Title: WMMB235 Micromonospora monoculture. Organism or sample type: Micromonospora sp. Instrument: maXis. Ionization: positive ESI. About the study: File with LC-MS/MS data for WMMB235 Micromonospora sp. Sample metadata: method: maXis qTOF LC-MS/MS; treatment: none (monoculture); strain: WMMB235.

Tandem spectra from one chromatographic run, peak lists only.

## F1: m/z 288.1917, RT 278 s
- dominant [33-100%]: 187.0863,201.1231
- intermediate [8-33%]: 154.0866,158.1177,165.1020,168.1020,169.0758,197.0700,202.1263,215.0816
- minor [0-8%]: 183.1131,188.0897

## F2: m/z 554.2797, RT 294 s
- dominant [33-100%]: 469.2263,554.2792
- intermediate [8-33%]: 169.0947,269.1108,283.1262,369.2104,470.2294
- minor [0-8%]: 183.1102,223.1054,270.1133,308.1577,309.1896,370.2132,409.2048,410.2105,451.2156,471.2318,494.2567

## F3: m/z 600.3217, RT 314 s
- dominant [33-100%]: 568.2949,600.3208
- intermediate [8-33%]: 269.1111,369.2108,469.2267,566.3154,569.2982,598.3408
- minor [0-8%]: 169.0947,183.1106,201.1235,257.0813,283.1266,322.1736,470.2314,508.2734,567.3186,570.3010

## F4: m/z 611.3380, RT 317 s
- dominant [33-100%]: 609.3216,611.3362
- intermediate [8-33%]: 351.2003
- minor [0-8%]: 183.1109,223.1056,283.1264,309.1898,323.2043,352.2025,383.2266,409.2064,423.2215,451.2163,483.2420,509.3052,551.3157,552.3217,582.3116

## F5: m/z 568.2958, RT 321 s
- dominant [33-100%]: 483.2426,568.2954
- intermediate [8-33%]: 183.1106,283.1266,383.2266,484.2455
- minor [0-8%]: 201.1233,223.1053,243.1338,284.1297,308.1580,323.2051,384.2295,423.2211,424.2262,465.2318,485.2476,508.2737

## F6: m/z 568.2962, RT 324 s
- dominant [33-100%]: 483.2426,568.2954
- intermediate [8-33%]: 183.1105,283.1265,383.2266,484.2454
- minor [0-8%]: 201.1235,223.1056,243.1337,265.1161,284.1299,308.1577,323.2054,384.2295,423.2213,465.2315,485.2478,508.2736

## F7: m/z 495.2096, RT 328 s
- dominant [33-100%]: 158.1176,160.0603,176.1284,391.1170,435.1069,492.1649
- intermediate [8-33%]: 262.1649,359.0921,365.1456,377.1013,387.0858,392.1204,436.1101,493.1678
- minor [0-8%]: 159.1214,306.1911,378.1055,403.0804

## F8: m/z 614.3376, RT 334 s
- dominant [33-100%]: 582.3109,614.3369
- intermediate [8-33%]: 283.1265,383.2262,483.2423,583.3137
- minor [0-8%]: 183.1105,201.1233,223.1053,239.0703,243.1341,322.1736,323.2049,423.2211,465.2319,484.2452,522.2891,584.3160

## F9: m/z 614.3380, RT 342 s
- dominant [33-100%]: 582.3107,614.3367
- intermediate [8-33%]: 283.1264,322.1734,383.2262,483.2422,583.3137
- minor [0-8%]: 183.1104,201.1235,223.1054,243.1336,284.1295,323.2048,384.2294,423.2210,484.2447,522.2891,584.3157

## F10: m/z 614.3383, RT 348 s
- dominant [33-100%]: 582.3105,614.3366
- intermediate [8-33%]: 183.1106,283.1266,322.1736,383.2261,483.2420,583.3135
- minor [0-8%]: 201.1235,223.1053,239.0704,320.1544,384.2298,423.2205,465.2314,484.2454,522.2891,584.3155

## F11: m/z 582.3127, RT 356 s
- dominant [33-100%]: 582.3106
- intermediate [8-33%]: 283.1264,297.1421,383.2266,397.2418,483.2421,497.2577
- minor [0-8%]: 183.1106,197.1260,223.1052,322.1735,323.2053,423.2211,424.2276,484.2451,498.2612,522.2892,554.2801

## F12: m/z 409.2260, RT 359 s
- dominant [33-100%]: 201.1235,243.1340
- intermediate [8-33%]: 165.1024,202.1267,273.1233
- minor [0-8%]: 154.0863,211.1226,213.1248,223.1227,244.1371,259.1078,274.1246,276.1339,290.1497,340.1649,357.1924,373.1863,375.2021

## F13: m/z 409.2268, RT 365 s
- dominant [33-100%]: 201.1234,243.1341
- intermediate [8-33%]: 165.1028,202.1269,236.1070,273.1233,375.2030
- minor [0-8%]: 154.0859,161.1285,183.1137,223.1234,244.1372,259.1080,274.1242,276.1340,290.1503,297.0882,340.1673

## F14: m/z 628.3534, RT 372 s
- dominant [33-100%]: 596.3260,628.3522
- intermediate [8-33%]: 297.1422,322.1736,397.2414,497.2578,597.3288
- minor [0-8%]: 197.1261,201.1234,243.1332,298.1448,323.2047,354.1996,423.2208,424.2257,498.2617,522.2893,598.3315

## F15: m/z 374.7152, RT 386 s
- dominant [33-100%]: 201.1235
- intermediate [8-33%]: 165.1024,202.1263,243.1340,289.1544,306.1810
- minor [0-8%]: 154.0864,168.1020,183.1123,184.1127,204.1022,211.1238,225.1390,231.1486,244.1376,271.1441,290.1576,307.1836

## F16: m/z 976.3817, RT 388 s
- dominant [33-100%]: 463.1016,550.1699,568.1800,586.1911,716.2534,846.3160,847.3195
- intermediate [8-33%]: 174.0764,419.1126,464.1040,481.1120,506.1800,551.1726,552.1834,569.1838,570.1917,717.2572,848.3218

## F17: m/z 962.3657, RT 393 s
- dominant [33-100%]: 435.1068,536.1541
- intermediate [8-33%]: 160.0606,359.0909,391.1167,436.1104,492.1644,537.1570,554.1654,572.1757,702.2376
- minor [0-8%]: 377.1022,392.1208,437.1133,463.1020,538.1633,703.2418,832.2989

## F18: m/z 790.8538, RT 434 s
- dominant [33-100%]: 743.3008,744.3045
- intermediate [8-33%]: 158.1174,176.1284,550.1697,551.1735,745.3063
- minor [0-8%]: 161.0807,174.0759,195.1014,239.1275,257.1381,506.1806,586.1915,746.3116

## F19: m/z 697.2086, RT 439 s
- dominant [33-100%]: 342.0496,401.0627
- intermediate [8-33%]: 343.0532,369.0365,402.0660
- minor [0-8%]: 153.0520,403.0679,419.0727,437.0826

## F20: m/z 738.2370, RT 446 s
- dominant [33-100%]: 194.0787,401.0627
- intermediate [8-33%]: 342.0499,402.0660
- minor [0-8%]: 172.0967,195.0815,343.0520,369.0366,403.0692,419.0727,437.0831

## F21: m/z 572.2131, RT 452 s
- dominant [33-100%]: 320.0678,335.0912
- intermediate [8-33%]: 176.1280,321.0710,336.0948,347.0545,379.0806
- minor [0-8%]: 158.1169,303.0645,307.0974,337.0983,348.0579,380.0845

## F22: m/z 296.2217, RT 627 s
- dominant [33-100%]: 223.0752,279.0649
- intermediate [8-33%]: 159.0446,195.0804,205.0644,233.0596,250.0621,251.0703,280.0680
- minor [0-8%]: 152.0619,167.0852,176.0615,177.0697,178.0768,196.0838,206.0684,224.0783,266.9980

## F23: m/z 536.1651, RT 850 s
- dominant [33-100%]: 281.0507,299.0612
- intermediate [8-33%]: 147.0654,149.0449,221.0839,239.0947,282.0512,300.0620,301.0593,326.9651,344.9758,359.0280,415.0356
- minor [0-8%]: 223.0636,225.0428,283.0480,345.9762,346.9737

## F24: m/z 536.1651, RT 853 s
- dominant [33-100%]: 147.0657,281.0511,299.0617
- intermediate [8-33%]: 149.0450,221.0843,282.0517,283.0486,300.0623,301.0594,326.9657,341.0177,344.9762,359.0280,415.0361
- minor [0-8%]: 207.0321,223.0634,225.0428,239.0948

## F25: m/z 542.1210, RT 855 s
- dominant [33-100%]: 542.1208
- intermediate [8-33%]: 147.0656,281.0508,282.0516,283.0487,299.0614,300.0620,301.0594,302.0599,346.9742
- minor [0-8%]: 148.0667,149.0447,149.0629,221.0841,284.0491,328.9634,361.0258,417.0342

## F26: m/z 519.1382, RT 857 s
- dominant [33-100%]: 299.0615
- intermediate [8-33%]: 147.0658,149.0449,225.0431,239.0943,281.0510,282.0516,300.0620,301.0590,344.9761,345.9768,359.0282
- minor [0-8%]: 221.0843,283.0316,302.0600,326.9659,346.9738,415.0352

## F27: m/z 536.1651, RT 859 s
- dominant [33-100%]: 281.0508,299.0614
- intermediate [8-33%]: 147.0658,149.0448,225.0421,239.0946,282.0509,300.0620,301.0592,344.9758,359.0281,415.0357
- minor [0-8%]: 221.0841,223.0636,283.0305,283.0481,326.9655,345.9763

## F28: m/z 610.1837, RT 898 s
- dominant [33-100%]: 221.0841,239.0947,285.0096,299.0613,355.0696,356.0703
- intermediate [8-33%]: 147.0654,149.0448,240.0956,266.9988,281.0509,286.0095,300.0619,344.9759,357.0677,400.9840,415.0355,418.9944

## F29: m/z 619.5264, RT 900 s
- dominant [33-100%]: 615.1381,616.1390,617.1370
- intermediate [8-33%]: 619.5258
- minor [0-8%]: 341.3051,359.0654,540.0056

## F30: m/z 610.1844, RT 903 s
- dominant [33-100%]: 221.0843,239.0949,285.0094,299.0614,355.0697,356.0703
- intermediate [8-33%]: 147.0658,149.0448,266.9989,281.0510,286.0097,300.0620,344.9763,357.0676,400.9841,415.0360,418.9948
- minor [0-8%]: 287.0074

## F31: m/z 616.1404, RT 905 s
- dominant [33-100%]: 357.0675,616.1387
- intermediate [8-33%]: 221.0841,239.0948,241.0920,266.9991,285.0092,286.0092,287.0072,299.0616,300.0620,301.0593,313.2735,341.3043,355.0692,356.0701,358.0673,420.9924

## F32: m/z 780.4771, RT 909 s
- dominant [33-100%]: 780.4767
- minor [0-8%]: 344.1408,400.2025,456.2644
